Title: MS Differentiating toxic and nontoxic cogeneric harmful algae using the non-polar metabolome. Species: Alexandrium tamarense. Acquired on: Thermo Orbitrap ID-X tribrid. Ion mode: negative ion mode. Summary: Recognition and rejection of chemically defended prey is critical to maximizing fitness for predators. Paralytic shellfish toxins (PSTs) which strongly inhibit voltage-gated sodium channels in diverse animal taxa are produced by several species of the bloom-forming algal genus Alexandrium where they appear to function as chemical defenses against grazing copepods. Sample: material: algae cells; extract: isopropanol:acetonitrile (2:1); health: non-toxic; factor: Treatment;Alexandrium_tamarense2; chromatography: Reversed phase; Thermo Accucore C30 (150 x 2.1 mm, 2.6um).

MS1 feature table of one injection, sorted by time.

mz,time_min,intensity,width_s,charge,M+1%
355.212,1.03,1.3e5,14,-,-
329.233,1.03,1.1e5,13,-,-
494.321,1.03,1.0e5,9,-,-
283.192,1.04,3.2e5,9,-,-
285.208,1.04,2.1e5,9,-,-
191.108,1.04,1.8e5,7,-,-
413.255,1.04,1.2e5,24,-,-
410.222,1.05,3.3e5,8,1,29
1009.705,1.05,2.6e5,6,1,56
489.242,1.05,1.6e5,11,-,-
383.244,1.05,1.4e5,27,-,-
808.439,1.05,1.1e5,7,-,-
156.981,1.05,1.1e5,19,-,-
652.319,1.06,3.9e5,10,-,-
645.309,1.06,3.1e5,10,1,33
1157.619,1.06,2.5e5,4,-,-
655.338,1.06,2.4e5,11,1,40
327.218,1.06,1.6e5,18,-,-
638.354,1.06,1.4e5,19,1,37
622.359,1.06,1.4e5,12,-,-
257.176,1.06,1.1e5,11,-,-
770.318,1.06,1.1e5,9,-,-
1113.708,1.07,6.2e5,28,1,67
785.474,1.07,4.7e5,7,1,53
351.181,1.07,1.0e5,17,-,-
283.138,1.07,1.0e5,8,-,-
642.290,1.08,3.8e5,10,1,40
160.842,1.08,3.5e5,2,-,-
162.839,1.08,3.3e5,2,-,-
201.802,1.08,2.5e5,3,-,-
720.307,1.08,1.9e5,9,1,44
723.326,1.08,1.8e5,7,-,-
193.816,1.08,1.4e5,2,-,-
319.817,1.08,1.1e5,7,-,-
535.232,1.09,4.7e5,12,1,14
1067.702,1.09,3.1e5,11,-,-
532.234,1.09,1.3e5,10,-,-
653.323,1.09,1.2e5,9,-,-
1167.657,1.09,1.1e5,7,-,-
766.297,1.10,4.4e5,6,1,36
